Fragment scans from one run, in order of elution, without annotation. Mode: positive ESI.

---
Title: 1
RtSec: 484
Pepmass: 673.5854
peaks:
- [112.115, 50]
- [123.081, 66]
- [126.056, 63]
- [144.190, 52]
- [146.982, 48]
- [157.086, 52]
- [179.113, 55]
- [184.070, 100]
- [187.083, 52]
- [204.093, 47]
- [245.887, 48]
- [271.047, 46]
- [271.145, 56]
- [278.291, 51]
- [287.192, 46]
- [311.285, 66]
- [312.662, 51]
- [313.279, 66]
- [320.311, 51]
- [321.240, 55]
- [322.271, 49]
- [333.965, 57]
- [345.259, 46]
- [347.256, 54]
- [348.286, 1000]
- [348.684, 45]
- [349.220, 47]
- [349.290, 386]
- [350.291, 99]
- [360.327, 63]
- [378.269, 64]
- [379.197, 68]
- [405.319, 57]
- [443.287, 53]
- [505.317, 45]
- [603.437, 51]

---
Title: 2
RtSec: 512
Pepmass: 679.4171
peaks:
- [85.097, 53]
- [115.085, 52]
- [127.076, 51]
- [149.142, 44]
- [184.070, 145]
- [215.754, 45]
- [273.214, 54]
- [274.132, 44]
- [279.234, 49]
- [300.167, 58]
- [309.709, 47]
- [321.241, 90]
- [323.184, 48]
- [325.210, 390]
- [325.262, 98]
- [326.203, 45]
- [349.209, 126]
- [349.270, 56]
- [349.408, 44]
- [352.185, 44]
- [367.201, 48]
- [379.283, 120]
- [380.282, 80]
- [381.270, 44]
- [385.291, 44]
- [400.285, 135]
- [448.369, 46]
- [495.265, 83]
- [512.248, 48]
- [552.151, 44]
- [607.379, 91]
- [630.632, 53]
- [636.230, 48]
- [677.406, 58]
- [677.514, 50]
- [679.416, 1000]

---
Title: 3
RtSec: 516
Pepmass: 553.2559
peaks:
- [93.052, 39]
- [93.873, 45]
- [103.997, 41]
- [116.839, 30]
- [119.081, 68]
- [120.083, 37]
- [161.133, 34]
- [172.096, 33]
- [173.130, 30]
- [184.066, 35]
- [210.086, 50]
- [212.064, 30]
- [217.102, 31]
- [236.148, 30]
- [251.086, 35]
- [264.263, 31]
- [278.241, 29]
- [278.281, 47]
- [301.304, 30]
- [339.301, 34]
- [375.232, 33]
- [379.274, 32]
- [406.168, 34]
- [409.194, 35]
- [409.343, 29]
- [412.300, 31]
- [419.181, 164]
- [420.193, 39]
- [450.359, 32]
- [455.889, 35]
- [456.152, 35]
- [471.068, 33]
- [510.212, 33]
- [550.628, 40]
- [551.429, 62]
- [553.258, 1000]

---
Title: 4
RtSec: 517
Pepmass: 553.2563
peaks:
- [89.057, 72]
- [97.109, 81]
- [117.080, 93]
- [119.080, 82]
- [129.100, 71]
- [135.114, 94]
- [138.911, 67]
- [172.031, 59]
- [175.055, 62]
- [177.108, 68]
- [180.179, 102]
- [194.011, 62]
- [195.065, 77]
- [196.088, 59]
- [196.132, 59]
- [198.190, 76]
- [251.205, 76]
- [258.152, 73]
- [276.231, 109]
- [276.272, 68]
- [279.224, 80]
- [293.135, 69]
- [309.247, 65]
- [310.294, 71]
- [362.356, 84]
- [372.303, 71]
- [404.171, 64]
- [407.302, 76]
- [419.175, 153]
- [436.823, 86]
- [498.279, 86]
- [502.033, 68]
- [517.403, 67]
- [550.606, 72]
- [550.676, 60]
- [553.257, 1000]

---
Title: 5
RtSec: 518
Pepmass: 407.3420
peaks:
- [47.935, 10]
- [105.032, 9]
- [105.064, 11]
- [109.077, 14]
- [110.089, 9]
- [124.993, 19]
- [145.070, 10]
- [149.024, 21]
- [160.884, 12]
- [163.845, 10]
- [171.934, 12]
- [175.119, 10]
- [181.071, 12]
- [182.083, 140]
- [183.084, 63]
- [184.071, 54]
- [185.074, 10]
- [195.092, 38]
- [202.104, 11]
- [227.148, 9]
- [237.145, 9]
- [251.150, 9]
- [262.247, 9]
- [264.270, 22]
- [265.170, 16]
- [279.179, 10]
- [287.839, 10]
- [307.220, 17]
- [342.038, 11]
- [349.255, 9]
- [355.187, 11]
- [379.925, 15]
- [387.428, 10]
- [405.345, 12]
- [405.483, 11]
- [407.342, 1000]

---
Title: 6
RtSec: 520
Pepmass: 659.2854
peaks:
- [54.992, 82]
- [115.075, 60]
- [132.099, 57]
- [149.054, 57]
- [151.041, 70]
- [186.070, 61]
- [200.148, 77]
- [208.074, 67]
- [227.117, 72]
- [263.124, 62]
- [270.975, 66]
- [274.095, 60]
- [307.171, 67]
- [313.291, 57]
- [319.198, 70]
- [331.286, 67]
- [337.027, 60]
- [337.158, 62]
- [371.249, 75]
- [377.148, 64]
- [383.213, 57]
- [385.033, 57]
- [386.223, 87]
- [389.327, 64]
- [396.083, 60]
- [495.298, 116]
- [521.154, 60]
- [521.394, 70]
- [521.456, 180]
- [521.521, 72]
- [522.460, 76]
- [582.242, 95]
- [583.231, 57]
- [621.406, 64]
- [656.551, 60]
- [659.284, 1000]

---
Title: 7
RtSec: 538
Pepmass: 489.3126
peaks:
- [74.904, 50]
- [96.085, 68]
- [120.075, 108]
- [156.138, 61]
- [161.035, 48]
- [165.129, 51]
- [166.079, 63]
- [199.055, 73]
- [202.050, 49]
- [209.110, 73]
- [221.106, 45]
- [251.039, 72]
- [264.263, 62]
- [265.220, 54]
- [307.122, 46]
- [315.755, 44]
- [325.719, 62]
- [335.234, 64]
- [340.242, 58]
- [362.265, 59]
- [363.166, 44]
- [371.161, 43]
- [397.913, 45]
- [407.166, 52]
- [419.229, 60]
- [420.273, 55]
- [426.371, 49]
- [429.282, 93]
- [436.354, 58]
- [456.347, 49]
- [461.389, 53]
- [462.414, 54]
- [471.309, 45]
- [483.168, 45]
- [486.416, 45]
- [489.311, 1000]

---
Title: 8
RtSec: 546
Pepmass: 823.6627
peaks:
- [86.094, 253]
- [146.978, 389]
- [162.951, 330]
- [184.069, 1000]
- [185.069, 344]
- [186.072, 158]
- [191.998, 130]
- [207.996, 170]
- [264.266, 146]
- [327.221, 123]
- [341.295, 128]
- [399.202, 121]
- [426.314, 128]
- [464.215, 121]
- [576.492, 123]
- [640.517, 148]
- [640.601, 464]
- [641.510, 233]
- [641.594, 257]
- [642.579, 356]
- [643.587, 158]
- [705.650, 128]
- [763.524, 198]
- [764.593, 802]
- [765.517, 164]
- [765.595, 749]
- [766.579, 836]
- [767.579, 461]
- [768.570, 281]
- [811.591, 123]
- [819.603, 152]
- [820.546, 156]
- [820.610, 162]
- [821.531, 134]
- [821.619, 142]
- [823.663, 721]

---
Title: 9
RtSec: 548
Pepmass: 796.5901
peaks:
- [80.951, 100]
- [86.090, 120]
- [99.108, 108]
- [112.113, 99]
- [121.099, 96]
- [125.091, 87]
- [146.979, 400]
- [162.948, 93]
- [184.071, 1000]
- [221.183, 93]
- [249.287, 96]
- [262.048, 88]
- [295.221, 96]
- [341.310, 107]
- [440.315, 91]
- [441.255, 97]
- [539.168, 97]
- [562.923, 105]
- [589.555, 155]
- [611.470, 107]
- [612.540, 193]
- [613.515, 111]
- [613.569, 117]
- [655.567, 97]
- [655.597, 108]
- [682.486, 88]
- [735.518, 193]
- [736.551, 108]
- [737.509, 137]
- [737.530, 116]
- [738.539, 166]
- [739.531, 129]
- [741.530, 196]
- [794.601, 324]
- [796.583, 269]
- [796.595, 597]

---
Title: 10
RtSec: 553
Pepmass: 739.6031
peaks:
- [79.039, 118]
- [86.092, 448]
- [96.085, 141]
- [120.963, 153]
- [146.978, 466]
- [164.006, 342]
- [164.036, 135]
- [165.007, 135]
- [184.070, 401]
- [184.171, 126]
- [190.108, 130]
- [206.863, 143]
- [221.225, 122]
- [225.256, 130]
- [239.233, 118]
- [257.249, 118]
- [319.038, 139]
- [355.288, 120]
- [381.296, 992]
- [382.298, 370]
- [425.207, 122]
- [520.955, 126]
- [537.517, 368]
- [556.466, 139]
- [558.482, 559]
- [559.503, 158]
- [560.538, 122]
- [567.365, 118]
- [597.493, 265]
- [603.530, 118]
- [621.392, 162]
- [682.474, 615]
- [683.489, 1000]
- [683.559, 139]
- [684.490, 122]
- [737.479, 124]

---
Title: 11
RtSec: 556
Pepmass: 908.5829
peaks:
- [104.099, 62]
- [123.120, 93]
- [124.079, 63]
- [144.061, 60]
- [162.073, 485]
- [164.000, 90]
- [164.071, 63]
- [184.069, 63]
- [242.285, 78]
- [247.167, 68]
- [259.209, 66]
- [263.133, 63]
- [283.013, 88]
- [283.991, 63]
- [306.002, 60]
- [311.254, 148]
- [313.262, 66]
- [333.203, 65]
- [334.089, 85]
- [339.286, 75]
- [353.276, 66]
- [489.354, 66]
- [535.473, 62]
- [575.502, 1000]
- [576.510, 260]
- [577.512, 107]
- [579.490, 79]
- [597.490, 68]
- [605.535, 62]
- [671.392, 65]
- [753.538, 68]
- [781.613, 75]
- [837.674, 62]
- [853.668, 63]
- [906.598, 103]
- [906.704, 62]

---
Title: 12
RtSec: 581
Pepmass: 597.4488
peaks:
- [100.082, 164]
- [108.083, 292]
- [123.114, 133]
- [155.048, 146]
- [171.117, 124]
- [175.111, 124]
- [197.008, 122]
- [205.117, 138]
- [207.109, 127]
- [208.130, 148]
- [211.047, 151]
- [233.152, 138]
- [238.135, 140]
- [247.126, 371]
- [253.748, 157]
- [261.144, 118]
- [262.151, 133]
- [283.254, 118]
- [301.214, 207]
- [306.210, 122]
- [316.201, 175]
- [318.212, 203]
- [319.218, 181]
- [320.228, 133]
- [347.293, 129]
- [354.360, 124]
- [361.316, 118]
- [369.318, 127]
- [369.350, 127]
- [380.328, 168]
- [443.312, 131]
- [458.312, 129]
- [498.370, 177]
- [580.444, 181]
- [594.505, 144]
- [597.448, 1000]

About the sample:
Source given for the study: Homo sapiens
MS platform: maXis
Preparation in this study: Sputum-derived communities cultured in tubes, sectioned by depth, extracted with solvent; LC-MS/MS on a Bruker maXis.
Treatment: untreated
Material: sputum culture section
Dataset: 3D WinCF Tubes
MassIVE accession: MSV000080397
